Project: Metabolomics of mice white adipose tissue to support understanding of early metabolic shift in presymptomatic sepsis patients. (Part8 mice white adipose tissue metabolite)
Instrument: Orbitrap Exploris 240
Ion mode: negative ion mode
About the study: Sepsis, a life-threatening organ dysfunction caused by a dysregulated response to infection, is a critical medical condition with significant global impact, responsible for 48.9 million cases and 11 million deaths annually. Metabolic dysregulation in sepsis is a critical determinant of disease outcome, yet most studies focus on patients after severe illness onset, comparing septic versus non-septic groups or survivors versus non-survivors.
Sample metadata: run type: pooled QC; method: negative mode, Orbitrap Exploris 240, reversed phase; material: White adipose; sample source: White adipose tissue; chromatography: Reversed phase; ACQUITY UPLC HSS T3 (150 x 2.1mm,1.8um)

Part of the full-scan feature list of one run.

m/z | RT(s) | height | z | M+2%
288.925 | 274 | 3.8e4 | - | -
298.957 | 274 | 3.5e4 | - | -
442.887 | 274 | 3.5e4 | - | -
220.909 | 274 | 3.3e4 | - | -
187.874 | 274 | 9.5e4 | - | -
293.885 | 274 | 7.4e4 | - | -
213.873 | 274 | 6.4e4 | - | -
265.890 | 274 | 4.8e4 | - | -
242.888 | 274 | 4.0e4 | - | -
100.934 | 275 | 1.4e5 | - | -
231.135 | 276 | 8.7e4 | - | -
295.094 | 276 | 5.2e4 | - | -
407.898 | 276 | 4.5e4 | - | -
342.987 | 277 | 1.7e5 | - | -
359.031 | 277 | 1.7e5 | - | -
403.904 | 277 | 1.5e5 | - | -
405.901 | 277 | 1.5e5 | - | -
371.921 | 277 | 9.6e4 | - | -
200.056 | 277 | 9.5e4 | - | -
390.933 | 277 | 8.6e4 | - | -
445.944 | 277 | 6.1e4 | - | -
375.960 | 277 | 6.1e4 | - | -
385.989 | 277 | 6.0e4 | - | -
365.932 | 277 | 5.7e4 | - | -
487.909 | 277 | 5.5e4 | - | -
111.020 | 277 | 5.4e4 | - | -
455.972 | 277 | 3.9e4 | - | -
394.945 | 277 | 3.3e4 | - | -
219.081 | 277 | 6.4e4 | - | -
245.114 | 279 | 1.6e5 | - | -
212.882 | 279 | 4.4e4 | - | -
126.881 | 280 | 1.9e5 | - | -
336.060 | 280 | 5.9e4 | - | -
258.146 | 281 | 1.7e5 | - | -
484.789 | 281 | 4.4e4 | - | -
496.790 | 281 | 5.1e4 | - | -
169.907 | 281 | 4.3e4 | - | -
419.990 | 282 | 1.5e5 | - | -
464.988 | 282 | 1.1e5 | - | -
128.878 | 283 | 1.7e5 | - | -
248.887 | 283 | 8.6e4 | - | -
138.907 | 283 | 8.4e4 | - | -
188.002 | 283 | 8.3e4 | - | -
237.934 | 283 | 7.4e4 | - | -
92.920 | 283 | 5.7e4 | - | -
247.962 | 283 | 5.4e4 | - | -
285.909 | 283 | 5.1e4 | - | -
136.863 | 283 | 1.5e5 | - | -
161.046 | 283 | 7.4e4 | - | -
159.869 | 283 | 6.6e4 | - | -
149.887 | 283 | 5.7e4 | - | -
178.880 | 283 | 4.1e4 | - | -
258.182 | 283 | 3.8e4 | - | -
172.868 | 284 | 1.7e5 | - | -
183.848 | 284 | 1.2e5 | - | -
316.801 | 284 | 5.7e4 | - | -
326.830 | 285 | 1.7e5 | - | -
153.900 | 285 | 9.4e4 | - | -
292.167 | 285 | 4.9e4 | - | -
298.835 | 285 | 3.8e4 | - | -
249.091 | 285 | 3.7e4 | - | -
257.819 | 286 | 8.6e4 | - | -
255.822 | 286 | 8.9e4 | - | -
346.056 | 286 | 7.2e4 | - | -
210.885 | 287 | 6.1e4 | - | -
298.070 | 288 | 9.1e4 | - | -
137.036 | 288 | 3.2e4 | - | -
420.974 | 288 | 1.0e5 | - | -
436.969 | 288 | 6.3e4 | - | -
463.906 | 288 | 3.5e4 | - | -
471.938 | 288 | 3.5e4 | - | -
461.909 | 289 | 5.3e4 | - | -
481.968 | 289 | 3.5e4 | - | -
235.944 | 291 | 8.8e4 | - | -
225.916 | 291 | 6.1e4 | - | -
253.955 | 291 | 4.5e4 | - | -
199.887 | 291 | 3.8e4 | - | -
116.929 | 292 | 1.5e5 | - | -
289.934 | 292 | 3.3e4 | - | -
91.912 | 293 | 6.8e4 | - | -
277.086 | 293 | 5.1e4 | - | -
656.715 | 293 | 7.5e4 | - | -
265.851 | 293 | 6.9e4 | - | -
189.932 | 293 | 4.0e4 | - | -
611.717 | 294 | 3.7e4 | - | -
153.913 | 295 | 9.2e4 | - | -
210.879 | 295 | 3.2e4 | - | -
259.130 | 295 | 1.2e5 | - | -
203.886 | 295 | 3.6e4 | - | -
361.961 | 296 | 1.1e5 | - | -
351.932 | 296 | 9.5e4 | - | -
371.990 | 296 | 9.4e4 | - | -
353.929 | 296 | 6.2e4 | - | -
224.895 | 296 | 3.8e4 | - | -
161.850 | 297 | 2.0e5 | - | -
163.847 | 297 | 1.8e5 | - | -
219.863 | 297 | 1.6e5 | - | -
116.928 | 297 | 1.6e5 | - | -
209.834 | 297 | 1.6e5 | - | -
123.902 | 297 | 1.4e5 | - | -
